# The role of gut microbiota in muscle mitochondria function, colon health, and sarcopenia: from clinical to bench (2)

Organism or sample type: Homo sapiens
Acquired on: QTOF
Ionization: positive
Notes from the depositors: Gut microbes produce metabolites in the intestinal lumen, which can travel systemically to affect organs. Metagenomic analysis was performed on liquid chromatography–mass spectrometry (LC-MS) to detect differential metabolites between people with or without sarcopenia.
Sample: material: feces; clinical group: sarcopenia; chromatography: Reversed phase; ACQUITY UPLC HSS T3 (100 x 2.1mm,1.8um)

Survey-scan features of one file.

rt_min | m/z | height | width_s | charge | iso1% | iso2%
6.73 | 625.357 | 6.0e2 | 7 | - | - | -
6.73 | 223.169 | 5.8e2 | 46 | - | - | -
6.74 | 441.273 | 6.2e2 | 2 | - | - | -
6.74 | 99.980 | 3.1e2 | 10 | - | - | -
6.76 | 384.289 | 3.7e2 | 5 | - | - | -
6.78 | 130.159 | 4.1e2 | 75 | - | - | -
6.79 | 333.242 | 3.7e2 | 12 | - | - | -
6.79 | 255.195 | 3.5e2 | 38 | - | - | -
6.79 | 316.284 | 3.4e2 | 2 | - | - | -
6.80 | 333.203 | 9.6e2 | 70 | - | - | -
6.80 | 411.271 | 8.3e2 | 4 | - | - | -
6.80 | 315.231 | 3.2e2 | 5 | - | - | -
6.81 | 391.245 | 1.3e3 | 4 | - | - | -
6.81 | 395.276 | 8.7e2 | 7 | - | - | -
6.82 | 240.987 | 3.9e2 | 48 | - | - | -
6.82 | 239.163 | 3.3e2 | 4 | - | - | -
6.83 | 471.234 | 3.7e2 | 2 | - | - | -
6.86 | 433.255 | 7.9e2 | 4 | - | - | -
6.86 | 97.065 | 4.7e2 | 3 | - | - | -
6.87 | 291.229 | 1.7e3 | 4 | - | - | -
6.87 | 394.264 | 4.4e2 | 7 | - | - | -
6.87 | 109.065 | 3.4e2 | 3 | - | - | -
6.88 | 435.272 | 3.7e2 | 3 | - | - | -
6.88 | 225.148 | 3.6e2 | 2 | - | - | -
6.89 | 335.219 | 7.6e2 | 101 | - | - | -
6.90 | 441.272 | 7.5e2 | 3 | - | - | -
6.90 | 277.179 | 4.9e2 | 5 | - | - | -
6.90 | 359.183 | 3.2e2 | 2 | - | - | -
6.91 | 401.280 | 6.3e2 | 2 | - | - | -
6.91 | 319.190 | 4.6e2 | 3 | - | - | -
6.92 | 385.379 | 1.1e3 | 3 | - | - | -
6.92 | 419.289 | 6.3e2 | 4 | - | - | -
6.92 | 335.183 | 4.8e2 | 3 | - | - | -
6.93 | 655.275 | 1.0e3 | 3 | 1 | 35 | -
6.94 | 459.282 | 1.1e3 | 4 | 1 | 30 | -
6.94 | 437.300 | 5.7e2 | 4 | - | - | -
6.94 | 367.208 | 3.4e2 | 15 | - | - | -
6.94 | 221.153 | 3.0e2 | 17 | - | - | -
6.96 | 267.196 | 4.2e2 | 10 | - | - | -
6.98 | 293.210 | 1.0e3 | 71 | - | - | -
6.98 | 253.216 | 5.5e2 | 45 | - | - | -
6.98 | 435.272 | 4.7e2 | 9 | - | - | -
6.98 | 107.967 | 4.2e2 | 19 | - | - | -
6.99 | 395.276 | 1.2e3 | 5 | - | - | -
6.99 | 491.297 | 3.7e2 | 4 | - | - | -
6.99 | 237.184 | 2.9e2 | 6 | - | - | -
6.99 | 407.240 | 4.4e2 | 19 | - | - | -
6.99 | 413.267 | 4.3e2 | 2 | - | - | -
7.00 | 317.247 | 1.4e3 | 8 | - | - | -
7.00 | 437.337 | 7.9e2 | 3 | - | - | -
7.00 | 459.318 | 5.4e2 | 2 | - | - | -
7.00 | 391.284 | 4.6e2 | 2 | - | - | -
7.01 | 387.300 | 4.2e2 | 2 | - | - | -
7.02 | 346.258 | 7.8e2 | 67 | - | - | -
7.02 | 388.305 | 4.2e2 | 6 | - | - | -
7.03 | 467.298 | 5.0e2 | 4 | - | - | -
7.03 | 229.141 | 3.4e2 | 5 | - | - | -
7.04 | 180.978 | 1.5e3 | 84 | - | - | -
7.04 | 364.269 | 3.9e2 | 26 | - | - | -
7.04 | 347.182 | 1.6e3 | 4 | 1 | 20 | -
7.04 | 247.169 | 1.2e3 | 4 | - | - | -
7.04 | 95.085 | 3.4e2 | 11 | - | - | -
7.05 | 325.200 | 4.8e2 | 6 | - | - | -
7.05 | 195.138 | 4.3e2 | 7 | - | - | -
7.06 | 433.255 | 3.5e2 | 2 | - | - | -
7.07 | 311.221 | 6.6e2 | 73 | - | - | -
7.07 | 396.311 | 4.9e2 | 6 | - | - | -
7.07 | 344.242 | 2.9e2 | 4 | - | - | -
7.09 | 593.332 | 1.0e3 | 4 | 1 | 29 | -
7.09 | 409.236 | 5.1e2 | 3 | - | - | -
7.09 | 235.169 | 3.6e2 | 12 | - | - | -
7.09 | 275.200 | 3.5e2 | 14 | - | - | -
7.09 | 318.250 | 3.0e2 | 6 | - | - | -
7.09 | 425.337 | 9.2e2 | 2 | - | - | -
7.10 | 189.091 | 1.1e3 | 3 | - | - | -
7.10 | 81.070 | 4.2e2 | 17 | - | - | -
7.11 | 383.363 | 4.1e2 | 2 | - | - | -
7.11 | 286.238 | 2.7e2 | 8 | - | - | -
7.12 | 621.329 | 3.8e2 | 3 | - | - | -
7.14 | 617.328 | 6.4e2 | 4 | - | - | -
7.14 | 180.102 | 4.7e2 | 2 | - | - | -
7.14 | 419.136 | 8.5e2 | 3 | - | - | -
7.14 | 86.061 | 5.2e2 | 3 | - | - | -
7.14 | 353.267 | 4.3e2 | 7 | - | - | -
7.15 | 473.144 | 1.7e3 | 3 | 1 | 30 | 40
7.17 | 411.272 | 3.3e2 | 3 | - | - | -
7.17 | 367.245 | 2.9e2 | 3 | - | - | -
7.19 | 421.306 | 1.7e3 | 3 | - | - | -
7.19 | 337.235 | 5.0e2 | 3 | - | - | -
7.20 | 351.214 | 1.0e3 | 72 | - | - | -
7.20 | 389.229 | 4.6e2 | 3 | - | - | -
7.20 | 491.297 | 4.3e2 | 3 | - | - | -
7.20 | 313.321 | 3.8e2 | 3 | - | - | -
7.20 | 447.271 | 3.3e2 | 5 | - | - | -
7.21 | 493.314 | 3.7e2 | 9 | - | - | -
7.22 | 373.273 | 9.6e2 | 3 | - | - | -
7.22 | 429.239 | 6.0e2 | 2 | - | - | -
7.22 | 519.328 | 5.7e2 | 5 | - | - | -
7.22 | 517.313 | 3.8e2 | 7 | - | - | -
7.22 | 355.262 | 3.5e2 | 2 | - | - | -
7.23 | 217.159 | 8.0e2 | 4 | - | - | -
7.23 | 533.308 | 3.4e2 | 3 | - | - | -
7.23 | 388.305 | 2.7e2 | 2 | - | - | -
7.24 | 195.138 | 5.9e2 | 8 | - | - | -
7.24 | 235.169 | 4.1e2 | 3 | - | - | -
7.25 | 364.269 | 3.9e2 | 22 | - | - | -
7.26 | 237.184 | 2.9e2 | 4 | - | - | -
7.26 | 449.288 | 2.7e2 | 3 | - | - | -
7.28 | 459.263 | 5.7e2 | 4 | - | - | -
7.28 | 323.183 | 2.9e2 | 5 | - | - | -
7.29 | 338.967 | 5.8e2 | 79 | - | - | -
7.29 | 258.279 | 4.9e2 | 3 | - | - | -
7.29 | 99.980 | 2.8e2 | 3 | - | - | -
7.30 | 275.201 | 4.4e2 | 10 | - | - | -
7.30 | 81.070 | 3.1e2 | 4 | - | - | -
7.31 | 369.347 | 6.9e2 | 5 | - | - | -
7.33 | 104.993 | 6.7e2 | 25 | - | - | -
7.33 | 529.889 | 4.6e2 | 80 | - | - | -
7.33 | 363.336 | 4.4e2 | 3 | - | - | -
7.33 | 107.967 | 4.3e2 | 17 | - | - | -
7.33 | 449.250 | 1.3e3 | 4 | - | - | -
7.33 | 389.229 | 1.2e3 | 3 | - | - | -
7.33 | 390.358 | 8.7e2 | 4 | - | - | -
7.33 | 349.237 | 3.4e2 | 2 | - | - | -
7.34 | 432.237 | 8.8e2 | 3 | - | - | -
7.34 | 262.981 | 6.6e2 | 82 | - | - | -
7.34 | 331.226 | 4.9e2 | 2 | - | - | -
7.34 | 434.258 | 3.6e2 | 4 | - | - | -
7.35 | 119.085 | 8.6e2 | 3 | - | - | -
7.35 | 453.167 | 7.4e2 | 3 | - | - | -
7.35 | 337.235 | 3.2e2 | 6 | - | - | -
7.36 | 541.397 | 3.9e2 | 2 | - | - | -
7.37 | 409.256 | 1.4e3 | 6 | 1 | 27 | -
7.38 | 80.948 | 3.0e2 | 4 | - | - | -
7.39 | 351.250 | 3.4e2 | 4 | - | - | -
7.40 | 459.262 | 9.8e2 | 3 | - | - | -
7.43 | 718.334 | 4.3e2 | 4 | - | - | -
7.43 | 95.085 | 4.0e2 | 7 | - | - | -
7.44 | 491.295 | 3.6e2 | 3 | - | - | -
7.44 | 307.189 | 3.0e2 | 7 | - | - | -
7.45 | 446.310 | 6.4e2 | 10 | - | - | -
7.45 | 415.283 | 4.2e2 | 2 | - | - | -
7.45 | 535.323 | 3.6e2 | 3 | - | - | -
7.45 | 452.269 | 3.3e2 | 5 | - | - | -
7.45 | 394.265 | 3.1e2 | 6 | - | - | -
7.45 | 495.331 | 2.5e2 | 3 | - | - | -
7.46 | 519.339 | 1.8e3 | 4 | 1 | 33 | 21
7.46 | 391.245 | 1.4e3 | 7 | 1 | 25 | -
7.46 | 389.229 | 1.2e3 | 4 | - | - | -
7.46 | 233.153 | 5.4e2 | 2 | - | - | -
7.46 | 281.247 | 5.3e2 | 16 | - | - | -
7.46 | 323.183 | 2.9e2 | 4 | - | - | -
7.46 | 570.457 | 2.2e2 | 4 | - | - | -
7.47 | 277.178 | 2.7e2 | 4 | - | - | -
7.48 | 251.200 | 6.3e2 | 21 | - | - | -
7.48 | 447.271 | 3.8e2 | 6 | - | - | -
7.48 | 428.298 | 3.7e2 | 4 | - | - | -
7.48 | 375.252 | 2.7e2 | 3 | - | - | -
7.48 | 279.232 | 2.7e2 | 5 | - | - | -
7.48 | 583.252 | 4.0e2 | 3 | - | - | -
7.48 | 297.242 | 3.9e2 | 8 | - | - | -
7.49 | 581.238 | 7.2e2 | 4 | - | - | -
7.49 | 428.301 | 5.7e2 | 6 | - | - | -
7.49 | 582.244 | 4.6e2 | 3 | - | - | -
7.49 | 89.060 | 3.3e2 | 26 | - | - | -
7.49 | 353.230 | 3.1e2 | 6 | - | - | -
7.50 | 451.266 | 1.2e3 | 13 | - | - | -
7.51 | 269.211 | 1.0e3 | 19 | - | - | -
7.51 | 337.235 | 4.3e2 | 6 | - | - | -
7.51 | 81.070 | 4.2e2 | 12 | - | - | -
7.51 | 319.224 | 3.1e2 | 3 | - | - | -
7.51 | 80.948 | 2.4e2 | 4 | - | - | -
7.52 | 291.193 | 8.1e2 | 26 | - | - | -
7.52 | 409.255 | 4.1e2 | 3 | - | - | -
7.52 | 157.974 | 3.8e2 | 48 | - | - | -
7.52 | 453.280 | 3.4e2 | 9 | - | - | -
7.53 | 333.242 | 6.5e2 | 11 | - | - | -
7.53 | 649.355 | 9.4e2 | 3 | - | - | -
7.53 | 657.395 | 6.7e2 | 3 | - | - | -
7.53 | 327.336 | 5.1e2 | 4 | - | - | -
7.53 | 517.348 | 4.2e2 | 12 | - | - | -
7.53 | 533.307 | 2.5e2 | 2 | - | - | -
7.54 | 375.289 | 5.9e2 | 2 | - | - | -
7.54 | 517.312 | 5.7e2 | 7 | - | - | -
7.54 | 473.286 | 5.0e2 | 11 | - | - | -
7.54 | 493.312 | 4.0e2 | 2 | - | - | -
7.54 | 495.336 | 3.6e2 | 7 | - | - | -
7.54 | 497.346 | 3.5e2 | 2 | - | - | -
7.54 | 451.303 | 3.5e2 | 2 | - | - | -
7.54 | 407.239 | 3.1e2 | 6 | - | - | -
7.54 | 535.322 | 2.8e2 | 2 | - | - | -
7.54 | 521.343 | 2.7e2 | 3 | - | - | -
7.56 | 403.295 | 8.6e2 | 3 | - | - | -
7.56 | 425.279 | 7.6e2 | 3 | - | - | -
7.57 | 789.466 | 4.2e2 | 2 | - | - | -
7.58 | 768.535 | 8.6e2 | 2 | 1 | 38 | -
7.58 | 421.316 | 7.7e2 | 3 | - | - | -
7.58 | 474.227 | 5.3e2 | 2 | - | - | -
7.59 | 107.967 | 2.9e2 | 2 | - | - | -
7.61 | 315.232 | 1.5e3 | 2 | - | - | -
7.61 | 430.315 | 1.2e3 | 3 | - | - | -
7.61 | 428.301 | 8.1e2 | 3 | - | - | -
7.61 | 435.320 | 4.2e2 | 2 | - | - | -
7.62 | 457.303 | 9.4e2 | 3 | - | - | -
7.63 | 333.242 | 7.8e2 | 4 | - | - | -
7.63 | 449.334 | 7.7e2 | 4 | - | - | -
7.63 | 499.247 | 3.3e2 | 3 | - | - | -
7.64 | 426.261 | 6.5e2 | 3 | - | - | -
7.64 | 514.217 | 5.4e2 | 3 | - | - | -
7.65 | 882.501 | 1.4e3 | 4 | 1 | 42 | -
7.65 | 861.499 | 8.4e2 | 3 | 1 | 51 | 39
7.65 | 904.490 | 7.2e2 | 3 | 1 | 49 | -
7.65 | 605.396 | 6.4e2 | 2 | 2 | 70 | -
7.66 | 309.258 | 1.4e3 | 4 | - | - | -
7.66 | 337.252 | 5.8e2 | 3 | - | - | -
7.67 | 498.243 | 1.5e3 | 4 | - | - | -
7.67 | 327.337 | 6.2e2 | 4 | - | - | -
7.69 | 375.252 | 4.6e2 | 2 | - | - | -
7.69 | 545.310 | 3.0e2 | 2 | - | - | -
7.70 | 827.468 | 1.4e3 | 2 | 1 | 52 | -
7.70 | 315.232 | 1.1e3 | 3 | - | - | -
7.70 | 376.259 | 3.1e2 | 2 | - | - | -
7.71 | 434.256 | 1.7e3 | 2 | - | - | -
7.71 | 107.086 | 8.1e2 | 4 | - | - | -
7.71 | 267.232 | 4.4e2 | 2 | - | - | -
7.71 | 429.303 | 3.4e2 | 2 | - | - | -
7.72 | 91.055 | 1.2e3 | 4 | - | - | -
7.72 | 383.210 | 7.7e2 | 3 | - | - | -
7.72 | 295.117 | 5.3e2 | 3 | - | - | -
7.73 | 460.269 | 1.2e3 | 3 | 1 | 32 | -
7.73 | 473.264 | 9.1e2 | 3 | - | - | -
7.73 | 846.440 | 5.5e2 | 2 | - | - | -
7.73 | 397.201 | 4.8e2 | 2 | - | - | -
7.73 | 446.253 | 6.7e2 | 3 | - | - | -
7.74 | 240.988 | 3.2e2 | 3 | - | - | -
7.76 | 569.309 | 1.4e3 | 4 | 1 | 37 | -
7.76 | 233.154 | 9.9e2 | 4 | - | - | -
7.77 | 309.204 | 4.8e2 | 34 | - | - | -
7.77 | 95.085 | 3.4e2 | 3 | - | - | -
7.77 | 825.453 | 2.9e2 | 3 | - | - | -
7.78 | 335.258 | 1.2e3 | 5 | 1 | 28 | -
7.78 | 435.321 | 5.4e2 | 2 | - | - | -
7.78 | 299.238 | 3.0e2 | 5 | - | - | -
7.79 | 371.257 | 1.2e3 | 3 | - | - | -
7.79 | 457.303 | 1.1e3 | 3 | 1 | 33 | -
7.79 | 427.223 | 9.6e2 | 3 | - | - | -
7.79 | 417.310 | 5.7e2 | 3 | - | - | -
7.79 | 429.303 | 3.8e2 | 2 | - | - | -
7.79 | 473.283 | 2.9e2 | 4 | - | - | -
7.80 | 291.194 | 8.2e2 | 21 | - | - | -
7.80 | 517.349 | 3.4e2 | 7 | - | - | -
7.81 | 346.258 | 3.9e2 | 29 | - | - | -
7.81 | 453.282 | 2.9e2 | 3 | - | - | -
7.82 | 445.303 | 1.5e3 | 3 | 1 | 29 | -
7.82 | 158.997 | 4.4e2 | 32 | - | - | -
7.82 | 405.310 | 4.4e2 | 2 | - | - | -
7.82 | 365.353 | 1.4e3 | 4 | - | - | -
7.82 | 302.305 | 1.2e3 | 23 | - | - | -
7.82 | 337.235 | 7.6e2 | 8 | - | - | -
7.82 | 377.266 | 5.2e2 | 7 | - | - | -
7.82 | 211.133 | 3.7e2 | 6 | - | - | -
7.82 | 449.335 | 3.4e2 | 2 | - | - | -
7.83 | 386.290 | 4.1e2 | 5 | - | - | -
7.84 | 205.143 | 7.8e2 | 34 | - | - | -
7.84 | 335.219 | 5.9e2 | 26 | - | - | -
7.85 | 256.964 | 1.4e3 | 35 | - | - | -
7.85 | 328.248 | 5.0e2 | 34 | - | - | -
7.86 | 101.950 | 1.2e3 | 35 | - | - | -
7.86 | 333.203 | 6.0e2 | 35 | - | - | -
7.86 | 480.212 | 5.2e2 | 2 | - | - | -
7.86 | 429.202 | 3.4e2 | 2 | - | - | -
7.87 | 428.301 | 1.5e3 | 4 | 1 | 28 | -
7.87 | 351.214 | 5.6e2 | 31 | - | - | -
7.87 | 193.122 | 3.8e2 | 8 | - | - | -
7.87 | 457.330 | 2.6e2 | 3 | - | - | -
7.88 | 321.279 | 1.2e3 | 4 | - | - | -
7.88 | 82.998 | 2.7e2 | 10 | - | - | -
7.89 | 304.300 | 6.3e2 | 5 | - | - | -
7.89 | 389.230 | 3.2e2 | 4 | - | - | -
7.89 | 207.158 | 2.7e2 | 3 | - | - | -
7.90 | 405.310 | 1.0e3 | 3 | - | - | -
7.90 | 251.200 | 6.0e2 | 31 | - | - | -
7.90 | 177.127 | 3.5e2 | 3 | - | - | -
7.91 | 423.321 | 1.0e3 | 3 | - | - | -
7.91 | 333.242 | 1.0e3 | 7 | - | - | -
7.91 | 517.386 | 6.2e2 | 3 | - | - | -
7.91 | 229.141 | 3.4e2 | 4 | - | - | -
7.91 | 332.279 | 2.8e2 | 4 | - | - | -
7.92 | 95.085 | 3.5e2 | 8 | - | - | -
7.92 | 209.154 | 1.5e3 | 3 | - | - | -
7.92 | 180.978 | 1.5e3 | 36 | - | - | -
7.92 | 262.981 | 7.7e2 | 34 | - | - | -
7.92 | 338.967 | 5.6e2 | 34 | - | - | -
7.93 | 219.174 | 4.1e2 | 5 | - | - | -
7.94 | 211.133 | 8.9e2 | 6 | - | - | -
7.94 | 201.164 | 5.3e2 | 5 | - | - | -
7.94 | 228.129 | 5.3e2 | 34 | - | - | -
7.94 | 80.948 | 3.0e2 | 5 | - | - | -
7.94 | 319.261 | 2.8e2 | 2 | - | - | -
7.95 | 444.295 | 9.7e2 | 5 | - | - | -
7.95 | 119.085 | 8.0e2 | 3 | - | - | -
7.95 | 331.227 | 3.2e2 | 3 | - | - | -
7.96 | 453.166 | 6.2e2 | 3 | - | - | -
7.96 | 91.055 | 3.9e2 | 7 | - | - | -
7.97 | 163.133 | 5.0e2 | 34 | - | - | -
7.97 | 81.033 | 3.2e2 | 5 | - | - | -
7.97 | 409.257 | 2.7e2 | 3 | - | - | -
7.98 | 321.240 | 5.8e2 | 32 | - | - | -
7.98 | 89.060 | 3.1e2 | 3 | - | - | -
7.99 | 462.259 | 8.4e2 | 7 | - | - | -
7.99 | 367.331 | 6.5e2 | 4 | - | - | -
8.00 | 373.235 | 1.1e3 | 7 | - | - | -
8.00 | 295.227 | 5.9e2 | 27 | - | - | -
8.00 | 453.281 | 4.9e2 | 6 | - | - | -
8.00 | 570.456 | 2.8e2 | 6 | - | - | -
8.01 | 195.138 | 1.6e3 | 3 | - | - | -
8.02 | 449.287 | 3.3e2 | 4 | - | - | -
8.02 | 458.346 | 3.3e2 | 8 | - | - | -
8.02 | 80.948 | 2.9e2 | 5 | - | - | -
8.02 | 401.350 | 2.9e2 | 2 | - | - | -
8.02 | 157.974 | 5.3e2 | 27 | - | - | -
8.03 | 81.070 | 4.3e2 | 34 | - | - | -
8.05 | 426.284 | 4.0e2 | 6 | - | - | -
8.05 | 547.359 | 2.8e2 | 4 | - | - | -
8.05 | 438.288 | 2.7e2 | 3 | - | - | -
8.05 | 89.060 | 2.7e2 | 2 | - | - | -
8.06 | 441.372 | 1.1e3 | 3 | 1 | 30 | -
8.06 | 423.362 | 8.6e2 | 3 | 1 | 43 | -
8.06 | 459.382 | 5.8e2 | 2 | - | - | -
8.06 | 595.348 | 3.6e2 | 6 | - | - | -
8.07 | 446.311 | 1.6e3 | 4 | 1 | 28 | -
8.07 | 375.251 | 3.3e2 | 3 | - | - | -
8.07 | 515.334 | 2.8e2 | 4 | - | - | -
8.07 | 475.302 | 2.7e2 | 2 | - | - | -
8.09 | 437.193 | 1.8e3 | 3 | 1 | 25 | -
8.09 | 119.085 | 5.0e2 | 7 | - | - | -
8.10 | 432.240 | 1.0e3 | 4 | - | - | -
8.10 | 104.993 | 7.6e2 | 34 | - | - | -
8.10 | 217.158 | 6.0e2 | 4 | - | - | -
8.11 | 355.284 | 5.5e2 | 5 | - | - | -
8.12 | 277.180 | 9.5e2 | 3 | - | - | -
8.12 | 349.198 | 9.0e2 | 4 | - | - | -
8.12 | 295.190 | 6.8e2 | 9 | - | - | -
8.12 | 409.342 | 4.8e2 | 4 | - | - | -
8.12 | 95.085 | 3.7e2 | 8 | - | - | -
8.13 | 393.240 | 5.2e2 | 4 | - | - | -
8.13 | 501.318 | 3.0e2 | 8 | - | - | -
8.14 | 281.247 | 1.1e3 | 31 | - | - | -
8.14 | 595.347 | 3.5e2 | 3 | - | - | -
8.14 | 396.281 | 3.3e2 | 5 | - | - | -
8.15 | 339.250 | 9.3e2 | 3 | - | - | -
8.15 | 299.256 | 3.4e2 | 3 | - | - | -
8.15 | 449.287 | 2.9e2 | 2 | - | - | -
8.15 | 475.302 | 2.7e2 | 2 | - | - | -
8.16 | 462.258 | 1.3e3 | 3 | - | - | -
8.16 | 277.253 | 6.3e2 | 3 | - | - | -
8.16 | 529.889 | 4.6e2 | 36 | - | - | -
8.16 | 515.333 | 3.0e2 | 3 | - | - | -
8.16 | 475.342 | 2.7e2 | 6 | - | - | -
8.17 | 195.138 | 1.6e3 | 4 | - | - | -
8.17 | 107.967 | 5.0e2 | 34 | - | - | -
8.17 | 236.173 | 4.4e2 | 2 | - | - | -
8.19 | 89.060 | 2.8e2 | 7 | - | - | -
8.19 | 482.403 | 2.6e2 | 2 | - | - | -
8.20 | 314.268 | 7.3e2 | 24 | - | - | -
8.20 | 333.241 | 5.5e2 | 7 | - | - | -
8.21 | 391.246 | 1.7e3 | 5 | 1 | 25 | -
8.21 | 311.221 | 4.5e2 | 34 | - | - | -
8.21 | 209.153 | 3.3e2 | 4 | - | - | -
8.21 | 82.998 | 3.2e2 | 7 | - | - | -
8.22 | 332.280 | 4.1e2 | 17 | - | - | -
8.22 | 297.242 | 1.1e3 | 20 | - | - | -
8.22 | 319.224 | 1.0e3 | 22 | 1 | 30 | -
8.22 | 80.948 | 2.9e2 | 6 | - | - | -
8.23 | 379.245 | 4.3e2 | 2 | - | - | -
8.23 | 375.250 | 3.6e2 | 3 | - | - | -
8.24 | 467.240 | 9.3e2 | 5 | - | - | -
8.25 | 426.284 | 9.9e2 | 3 | - | - | -
8.25 | 211.133 | 6.6e2 | 3 | - | - | -
8.25 | 313.216 | 6.1e2 | 2 | - | - | -
8.25 | 233.154 | 6.0e2 | 3 | - | - | -
8.25 | 447.214 | 4.2e2 | 3 | - | - | -
8.25 | 81.033 | 3.2e2 | 6 | - | - | -
8.26 | 418.389 | 4.1e2 | 5 | - | - | -
8.27 | 500.259 | 1.4e3 | 5 | - | - | -
8.27 | 377.266 | 1.3e3 | 3 | 1 | 21 | -
8.27 | 473.241 | 6.9e2 | 2 | - | - | -
8.27 | 449.287 | 5.5e2 | 9 | - | - | -
8.27 | 929.479 | 7.6e2 | 4 | 1 | 66 | -
8.27 | 516.232 | 4.7e2 | 4 | - | - | -
8.27 | 829.555 | 3.1e2 | 3 | - | - | -
8.29 | 410.326 | 1.6e3 | 4 | 1 | 26 | -
8.30 | 339.268 | 1.2e3 | 4 | - | - | -
8.30 | 375.289 | 1.0e3 | 4 | - | - | -
8.31 | 331.340 | 3.4e2 | 8 | - | - | -
8.31 | 490.244 | 3.4e2 | 3 | - | - | -
8.33 | 501.317 | 5.2e2 | 10 | - | - | -
8.33 | 233.153 | 3.4e2 | 3 | - | - | -
8.33 | 517.312 | 2.9e2 | 8 | - | - | -
8.34 | 373.273 | 1.2e3 | 3 | - | - | -
